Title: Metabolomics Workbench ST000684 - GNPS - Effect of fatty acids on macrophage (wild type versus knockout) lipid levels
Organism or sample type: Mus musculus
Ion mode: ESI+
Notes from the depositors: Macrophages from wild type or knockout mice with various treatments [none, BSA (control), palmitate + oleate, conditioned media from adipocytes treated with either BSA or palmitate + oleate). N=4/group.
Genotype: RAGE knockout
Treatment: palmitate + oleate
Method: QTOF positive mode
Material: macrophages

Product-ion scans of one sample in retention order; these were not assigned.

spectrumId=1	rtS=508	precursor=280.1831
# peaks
m=121.0291 i=5
m=122.0319 i=4
m=149.0233 i=100
m=150.0267 i=100
m=205.0865 i=6
m=206.0894 i=15

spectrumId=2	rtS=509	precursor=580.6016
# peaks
m=268.2995 i=18
m=286.3082 i=5
m=301.1412 i=100
m=302.1441 i=99
m=303.1470 i=4
m=312.3282 i=7
m=313.2715 i=4
m=339.2877 i=9
m=562.5928 i=22
m=563.5426 i=34
m=580.6000 i=89

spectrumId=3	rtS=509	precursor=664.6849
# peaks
m=59.0629 i=2
m=280.3213 i=33
m=298.3311 i=5
m=496.2651 i=8
m=549.4858 i=12
m=552.3295 i=8
m=608.3922 i=15
m=616.6495 i=3
m=628.6580 i=11
m=629.5347 i=11
m=646.6697 i=100
m=647.5743 i=6
m=647.6190 i=2
m=647.6514 i=3
m=664.6751 i=34

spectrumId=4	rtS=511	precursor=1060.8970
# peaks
m=413.2643 i=6
m=670.6080 i=100
m=671.5521 i=2
m=671.6224 i=3
m=1000.7133 i=3
m=1060.8964 i=64

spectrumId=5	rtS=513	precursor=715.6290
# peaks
m=59.0623 i=8
m=305.2406 i=1
m=313.2726 i=1
m=379.2952 i=1
m=380.3004 i=1
m=395.3493 i=1
m=437.1986 i=1
m=445.2016 i=4
m=551.5076 i=1
m=552.5257 i=1
m=574.4726 i=1
m=600.5095 i=12
m=601.5178 i=1
m=614.6165 i=8
m=614.6490 i=1
m=630.5476 i=3
m=630.5959 i=2
m=633.5429 i=2
m=642.5932 i=1
m=653.5538 i=1
m=655.4557 i=1
m=680.5533 i=1
m=697.6016 i=1
m=697.6235 i=1
m=698.4835 i=3
m=698.5450 i=2
m=699.5777 i=2
m=699.6292 i=2
m=715.6345 i=100

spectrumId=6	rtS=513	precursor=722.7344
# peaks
m=59.0627 i=6
m=88.1117 i=3
m=327.0732 i=2
m=453.2172 i=6
m=551.3265 i=2
m=579.3555 i=17
m=581.5231 i=2
m=581.5425 i=6
m=607.5590 i=12
m=631.6138 i=4
m=635.6288 i=2
m=663.4515 i=2
m=687.6691 i=2
m=705.4960 i=100
m=705.6814 i=3
m=706.4920 i=2
m=722.7237 i=38

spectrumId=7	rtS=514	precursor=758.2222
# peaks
m=147.0639 i=2
m=184.0754 i=1
m=207.0316 i=1
m=221.0839 i=4
m=266.9992 i=1
m=281.0515 i=17
m=295.0994 i=1
m=326.9644 i=1
m=341.0193 i=8
m=355.0698 i=6
m=400.9832 i=1
m=415.0372 i=5
m=429.0896 i=9
m=503.1068 i=13
m=758.2234 i=100

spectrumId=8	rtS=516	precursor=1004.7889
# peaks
m=402.2338 i=2
m=551.5041 i=11
m=577.5194 i=55
m=644.5020 i=2
m=863.7474 i=2
m=969.7598 i=3
m=987.7623 i=6
m=1004.7798 i=100

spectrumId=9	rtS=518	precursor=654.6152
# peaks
m=280.3139 i=1
m=286.2690 i=2
m=313.2624 i=1
m=339.2881 i=12
m=341.3081 i=3
m=353.3033 i=2
m=353.3185 i=1
m=355.3208 i=13
m=381.3059 i=1
m=618.6198 i=1
m=618.6601 i=1
m=619.5629 i=28
m=636.6501 i=4
m=636.6901 i=1
m=637.3082 i=1
m=637.5688 i=3
m=637.5942 i=1
m=652.5118 i=1
m=654.6226 i=100

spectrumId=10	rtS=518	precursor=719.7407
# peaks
m=88.1127 i=22
m=184.0763 i=9
m=321.2137 i=2
m=339.2942 i=11
m=340.2911 i=6
m=419.3382 i=3
m=419.3688 i=6
m=420.2463 i=5
m=420.3490 i=4
m=420.3634 i=3
m=441.2916 i=4
m=480.3404 i=2
m=578.5259 i=96
m=579.5142 i=3
m=600.5960 i=10
m=604.5341 i=100
m=605.5550 i=4
m=614.6155 i=3
m=618.5127 i=3
m=618.6146 i=19
m=618.6388 i=5
m=621.4739 i=8
m=632.6333 i=7
m=632.6535 i=3
m=651.6655 i=8
m=659.5120 i=3
m=659.6127 i=6
m=684.5811 i=4
m=684.6161 i=6
m=701.5523 i=3
m=701.6533 i=5
m=702.5095 i=7
m=702.6167 i=12
m=719.7327 i=81

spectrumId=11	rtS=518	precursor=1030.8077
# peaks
m=339.2877 i=10
m=577.5202 i=100
m=603.5374 i=14
m=651.5347 i=4
m=995.7397 i=5
m=995.7740 i=3
m=1013.7780 i=6
m=1030.7928 i=76

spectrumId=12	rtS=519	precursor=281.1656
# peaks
m=121.0280 i=4
m=122.0304 i=4
m=123.0335 i=3
m=149.0233 i=50
m=150.0264 i=81
m=151.0284 i=100
m=205.0849 i=4
m=206.0894 i=8
m=207.0906 i=18
m=281.1640 i=24

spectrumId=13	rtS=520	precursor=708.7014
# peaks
m=59.0629 i=5
m=88.1132 i=8
m=179.0038 i=1
m=430.2432 i=1
m=551.3250 i=2
m=582.3668 i=1
m=593.5302 i=8
m=593.5495 i=3
m=593.5750 i=1
m=593.6010 i=1
m=607.4050 i=6
m=620.6306 i=2
m=621.6163 i=1
m=621.6356 i=2
m=631.5191 i=5
m=655.6308 i=1
m=655.6640 i=1
m=659.6403 i=5
m=659.6691 i=1
m=663.4603 i=5
m=673.6042 i=1
m=673.6335 i=2
m=673.6782 i=6
m=690.6010 i=1
m=690.6696 i=4
m=691.4661 i=5
m=691.4996 i=9
m=691.6427 i=5
m=708.7036 i=100

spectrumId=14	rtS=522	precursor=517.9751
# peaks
m=69.0744 i=1
m=81.0680 i=3
m=88.1138 i=1
m=123.1179 i=5
m=124.1159 i=1
m=139.0885 i=1
m=159.0659 i=10
m=240.1788 i=1
m=245.1377 i=1
m=265.2515 i=3
m=381.3029 i=16
m=425.8867 i=2
m=441.3227 i=6
m=444.8766 i=1
m=481.4320 i=1
m=481.4475 i=4
m=481.9509 i=4
m=483.3974 i=1
m=501.3225 i=5
m=501.3759 i=3
m=517.9763 i=100

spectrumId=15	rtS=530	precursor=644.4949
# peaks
m=341.3079 i=3
m=342.3072 i=8
m=343.3101 i=5
m=607.5623 i=2
m=608.5712 i=5
m=609.5719 i=100
m=627.5879 i=3
m=644.4984 i=15

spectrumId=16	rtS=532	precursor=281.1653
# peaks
m=121.0277 i=4
m=122.0323 i=3
m=123.0344 i=3
m=149.0233 i=58
m=150.0273 i=73
m=151.0285 i=100
m=205.0857 i=4
m=206.0897 i=8
m=207.0903 i=19
m=281.1667 i=23

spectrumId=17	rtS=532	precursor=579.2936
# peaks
m=301.1408 i=100
m=579.2916 i=16

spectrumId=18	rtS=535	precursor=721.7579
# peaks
m=59.0632 i=2
m=88.1128 i=30
m=184.0713 i=1
m=268.2999 i=1
m=339.2905 i=3
m=340.2859 i=1
m=340.3018 i=1
m=397.2864 i=2
m=421.3676 i=2
m=422.3635 i=1
m=422.3799 i=2
m=451.2216 i=2
m=579.5361 i=1
m=580.5335 i=7
m=604.5573 i=1
m=606.5584 i=6
m=616.6512 i=1
m=634.6541 i=14
m=686.5986 i=4
m=686.6242 i=7
m=686.6729 i=1
m=703.6556 i=1
m=704.6168 i=1
m=704.6444 i=1
m=705.5099 i=1
m=721.7531 i=100

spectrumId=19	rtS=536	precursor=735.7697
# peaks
m=59.0619 i=7
m=86.0700 i=8
m=88.1142 i=7
m=101.1053 i=5
m=102.1287 i=100
m=184.0717 i=48
m=185.0791 i=12
m=268.2961 i=7
m=282.2748 i=3
m=351.2449 i=4
m=361.2634 i=3
m=550.4687 i=3
m=550.4899 i=4
m=551.4945 i=7
m=551.5124 i=3
m=577.5132 i=12
m=593.3893 i=3
m=594.5867 i=7
m=610.2479 i=4
m=616.6308 i=7
m=634.6076 i=5
m=634.6461 i=50
m=634.6784 i=8
m=635.6544 i=6
m=658.6218 i=5
m=675.6187 i=4
m=700.6818 i=5
m=701.5844 i=13
m=717.6214 i=5
m=718.5342 i=6
m=718.5878 i=4
m=719.5192 i=88

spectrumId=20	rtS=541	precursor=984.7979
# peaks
m=282.2790 i=1
m=310.3076 i=1
m=408.2966 i=1
m=577.5204 i=17
m=605.5485 i=11
m=925.5088 i=1
m=967.7074 i=1
m=967.7623 i=1
m=984.7958 i=100

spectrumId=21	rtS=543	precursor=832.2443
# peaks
m=147.0637 i=1
m=184.0736 i=1
m=207.0312 i=1
m=221.0842 i=4
m=266.9966 i=1
m=281.0521 i=7
m=295.1011 i=1
m=326.9645 i=1
m=341.0204 i=2
m=355.0675 i=21
m=400.9884 i=1
m=415.0327 i=2
m=429.0927 i=3
m=489.0564 i=1
m=503.1027 i=4
m=577.1314 i=2
m=691.6534 i=1
m=745.4562 i=1
m=772.5965 i=2
m=815.2127 i=1
m=832.2410 i=100

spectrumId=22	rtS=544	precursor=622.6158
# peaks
m=268.3002 i=65
m=282.3163 i=3
m=286.3112 i=11
m=340.3600 i=3
m=354.3730 i=25
m=604.6402 i=100
m=605.6231 i=4

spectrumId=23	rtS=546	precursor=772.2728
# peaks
m=147.0643 i=3
m=184.0723 i=16
m=207.0310 i=7
m=221.0838 i=18
m=262.2597 i=2
m=281.0524 i=6
m=295.1034 i=15
m=355.0724 i=2
m=369.1173 i=12
m=381.2078 i=2
m=443.1326 i=2
m=517.1612 i=2
m=631.5527 i=4
m=631.5732 i=2
m=657.5810 i=4
m=665.3500 i=2
m=674.5132 i=5
m=686.6566 i=2
m=687.6354 i=3
m=690.5593 i=4
m=691.6465 i=2
m=707.4578 i=4
m=713.4471 i=2
m=729.4535 i=2
m=729.4887 i=4
m=737.6235 i=2
m=737.6718 i=2
m=737.6950 i=2
m=754.7170 i=4
m=755.2516 i=4
m=755.5010 i=2
m=755.5558 i=3
m=755.6292 i=4
m=755.6598 i=2
m=755.6829 i=3
m=772.2740 i=100

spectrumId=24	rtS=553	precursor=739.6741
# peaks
m=59.0629 i=3
m=80.9479 i=3
m=348.3242 i=1
m=383.3385 i=2
m=599.5009 i=4
m=624.5161 i=4
m=625.5154 i=3
m=672.6786 i=2
m=676.6471 i=1
m=679.6070 i=2
m=680.6231 i=58
m=681.6309 i=24
m=688.6855 i=2
m=704.5793 i=8
m=704.6503 i=1
m=721.6846 i=1
m=721.7358 i=2
m=722.4669 i=1
m=722.5498 i=1
m=722.5688 i=1
m=722.7106 i=4
m=739.6690 i=100

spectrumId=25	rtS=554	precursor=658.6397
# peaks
m=360.3535 i=17
m=640.6307 i=100
m=658.6488 i=19

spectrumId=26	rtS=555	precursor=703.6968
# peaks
m=124.9998 i=1
m=184.0738 i=23
m=255.2149 i=2
m=339.2841 i=1
m=340.2915 i=2
m=343.2582 i=2
m=344.2511 i=1
m=360.3486 i=1
m=361.2782 i=2
m=362.2814 i=1
m=365.2697 i=1
m=367.3322 i=1
m=422.3369 i=1
m=423.3387 i=2
m=447.3589 i=1
m=559.4621 i=1
m=605.5508 i=3
m=635.6533 i=1
m=640.6370 i=3
m=667.6717 i=2
m=671.6299 i=1
m=671.6740 i=2
m=685.5714 i=2
m=685.6746 i=1
m=686.6349 i=1
m=703.6909 i=100

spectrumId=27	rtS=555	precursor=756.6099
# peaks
m=337.2430 i=19
m=390.3138 i=1
m=397.2956 i=2
m=416.3069 i=1
m=573.4812 i=1
m=636.5355 i=2
m=696.5854 i=33
m=697.4752 i=1
m=721.6512 i=2
m=739.6490 i=2
m=739.6914 i=1
m=756.6072 i=100

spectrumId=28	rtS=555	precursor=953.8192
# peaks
m=149.0241 i=7
m=205.0869 i=8
m=279.1590 i=29
m=360.3550 i=9
m=640.6328 i=100
m=658.6461 i=4
m=675.6683 i=28

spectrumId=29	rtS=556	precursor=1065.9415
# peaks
m=149.0226 i=5
m=167.0282 i=3
m=279.1579 i=4
m=391.2841 i=100
m=408.3119 i=4
m=640.6277 i=50
m=658.6347 i=3
m=675.6687 i=32
m=924.8112 i=18
m=992.9260 i=3
m=1048.9626 i=8

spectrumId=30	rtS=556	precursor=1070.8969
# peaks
m=184.0740 i=2
m=301.1419 i=2
m=413.2647 i=72
m=663.4642 i=5
m=664.4576 i=2
m=680.4855 i=2
m=680.6205 i=71
m=681.6151 i=2
m=969.8615 i=2
m=1012.8359 i=2
m=1034.9368 i=9
m=1070.8955 i=100

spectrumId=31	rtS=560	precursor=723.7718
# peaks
m=59.0635 i=1
m=88.1127 i=20
m=339.2909 i=2
m=361.2788 i=2
m=364.2563 i=1
m=423.3893 i=1
m=424.3838 i=1
m=425.3998 i=1
m=428.3884 i=1
m=495.2658 i=1
m=551.3337 i=2
m=603.5332 i=4
m=607.3688 i=1
m=607.3970 i=2
m=607.4272 i=1
m=608.4032 i=1
m=608.5139 i=1
m=608.5715 i=3
m=618.6691 i=1
m=625.5197 i=7
m=636.6592 i=8
m=660.6821 i=1
m=663.4559 i=11
m=664.4653 i=1
m=674.6616 i=1
m=687.6761 i=1
m=688.6393 i=10
m=688.6839 i=2
m=688.7374 i=1
m=705.7038 i=4
m=706.4794 i=2
m=706.5047 i=3
m=706.6680 i=3
m=706.7244 i=1
m=721.4532 i=1
m=723.7728 i=100

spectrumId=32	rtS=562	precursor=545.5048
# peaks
m=81.0689 i=1
m=109.1033 i=1
m=123.1169 i=5
m=155.1221 i=1
m=266.1779 i=1
m=472.4193 i=2
m=508.9413 i=1
m=508.9650 i=3
m=509.4397 i=1
m=509.4700 i=2
m=510.3430 i=1
m=529.3740 i=1
m=543.7458 i=1
m=545.5046 i=100

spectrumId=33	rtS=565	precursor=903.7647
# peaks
m=59.0624 i=1
m=566.5560 i=1
m=603.5038 i=2
m=603.5326 i=2
m=604.4977 i=1
m=604.5359 i=2
m=631.5353 i=1
m=801.6302 i=2
m=802.6415 i=1
m=817.5916 i=1
m=818.6185 i=40
m=819.6084 i=1
m=821.6263 i=4
m=821.7144 i=1
m=827.5814 i=1
m=843.6133 i=1
m=843.6469 i=1
m=844.4731 i=1
m=859.6258 i=3
m=868.7634 i=2
m=885.8279 i=1
m=886.7729 i=3
m=886.8167 i=1
m=900.8832 i=1
m=903.7710 i=100

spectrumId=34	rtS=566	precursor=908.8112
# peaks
m=59.0622 i=1
m=281.0501 i=1
m=341.0129 i=1
m=342.0220 i=1
m=343.0233 i=1
m=355.0671 i=1
m=356.0693 i=1
m=357.0613 i=1
m=429.0906 i=1
m=430.0926 i=1
m=431.0923 i=1
m=432.0881 i=1
m=573.4824 i=1
m=575.5041 i=1
m=577.5143 i=4
m=577.5377 i=1
m=579.5486 i=1
m=589.4818 i=1
m=591.4910 i=1
m=591.5577 i=2
m=593.5701 i=3
m=601.5182 i=7
m=607.4866 i=1
m=609.5179 i=1
m=617.5043 i=2
m=848.5400 i=1
m=848.5748 i=1
m=849.5576 i=1
m=855.8025 i=1
m=857.7443 i=1
m=857.7784 i=1
m=873.7563 i=2
m=873.8200 i=8
m=891.7524 i=1
m=892.2347 i=1
m=908.8025 i=100

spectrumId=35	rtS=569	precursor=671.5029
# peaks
m=123.1152 i=4
m=149.1326 i=3
m=161.1272 i=3
m=175.1488 i=6
m=197.0812 i=39
m=203.1832 i=7
m=281.1671 i=4
m=393.2955 i=41
m=481.3250 i=3
m=531.9946 i=8
m=532.4926 i=100
m=532.5286 i=5
m=532.9990 i=50
m=551.4995 i=41
m=551.5383 i=7
m=573.4473 i=6
m=573.4697 i=18
m=573.4875 i=42
m=604.5870 i=7
m=622.5954 i=3
m=653.4709 i=8
m=654.6159 i=5

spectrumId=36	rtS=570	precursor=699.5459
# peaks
m=59.0618 i=8
m=120.9654 i=5
m=184.0750 i=4
m=197.0808 i=17
m=205.1940 i=4
m=264.2675 i=4
m=327.2939 i=4
m=365.3172 i=7
m=366.3218 i=25
m=381.3233 i=4
m=429.2398 i=11
m=429.2864 i=8
m=560.5327 i=7
m=579.5363 i=100
m=601.5088 i=77
m=601.5302 i=43
m=617.5270 i=11
m=626.6025 i=9
m=664.6114 i=16
m=664.6340 i=4
m=664.6523 i=12
m=681.5092 i=4
m=681.6605 i=8

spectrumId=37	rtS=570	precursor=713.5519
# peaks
m=189.1631 i=2
m=197.0802 i=20
m=237.1129 i=1
m=243.2110 i=1
m=275.1423 i=1
m=299.2803 i=2
m=411.3479 i=2
m=412.3498 i=4
m=427.3091 i=1
m=439.3136 i=1
m=439.3767 i=10
m=440.3874 i=13
m=457.1891 i=2
m=467.3145 i=1
m=467.4118 i=5
m=468.4128 i=5
m=495.3414 i=1
m=495.4225 i=1
m=495.4427 i=5
m=496.4392 i=6
m=496.4635 i=3
m=503.4490 i=1
m=507.3454 i=1
m=517.4749 i=1
m=524.4863 i=6
m=535.3742 i=1
m=551.5109 i=1
m=552.5098 i=5
m=579.5471 i=1
m=580.5516 i=1
m=591.4163 i=1
m=598.4960 i=2
m=640.6033 i=6
m=681.5331 i=2
m=695.5505 i=2
m=713.5521 i=100

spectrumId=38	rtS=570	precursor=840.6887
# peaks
m=255.2310 i=2
m=313.2750 i=9
m=549.4847 i=15
m=551.5037 i=100
m=552.5062 i=3
m=553.5120 i=4
m=565.4811 i=2
m=566.4890 i=6
m=567.4915 i=7
m=655.5685 i=25
m=763.5104 i=4
m=775.5425 i=3
m=805.7284 i=3
m=823.7390 i=12

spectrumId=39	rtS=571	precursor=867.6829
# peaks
m=59.0636 i=3
m=313.2786 i=3
m=314.2750 i=3
m=339.2867 i=3
m=549.4897 i=8
m=550.4871 i=19
m=551.5059 i=19
m=552.5103 i=22
m=553.5083 i=4
m=554.5152 i=4
m=566.4868 i=2
m=567.4997 i=2
m=567.5533 i=4
m=575.5045 i=13
m=576.5040 i=27
m=577.5199 i=60
m=578.5230 i=100
m=579.5425 i=5
m=580.5236 i=3
m=580.5491 i=3
m=592.5028 i=9
m=593.5029 i=16
m=593.5747 i=3
m=594.5079 i=17
m=595.5251 i=2
m=599.5061 i=2
m=605.5535 i=2
m=622.5281 i=2
m=682.5693 i=5
m=682.6100 i=2
m=782.5613 i=5
m=807.5891 i=2
m=814.7735 i=3
m=832.7386 i=26
m=850.7534 i=34
m=851.7897 i=2

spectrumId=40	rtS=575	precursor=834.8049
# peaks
m=59.0634 i=3
m=184.0742 i=1
m=207.9994 i=1
m=240.2329 i=1
m=551.4988 i=2
m=552.5163 i=2
m=561.4938 i=2
m=577.5225 i=2
m=578.5148 i=1
m=578.5412 i=1
m=649.4901 i=1
m=649.5209 i=2
m=650.5206 i=1
m=747.4913 i=4
m=748.4937 i=3
m=758.6116 i=1
m=758.7421 i=3
m=763.7654 i=1
m=767.7531 i=1
m=774.4709 i=1
m=774.5966 i=1
m=775.3942 i=1
m=785.7363 i=1
m=785.7753 i=1
m=798.5405 i=1
m=799.7956 i=1
m=816.6619 i=1
m=816.8699 i=2
m=817.7482 i=1
m=817.7869 i=1
m=817.8173 i=1
m=832.1302 i=1
m=834.8018 i=100
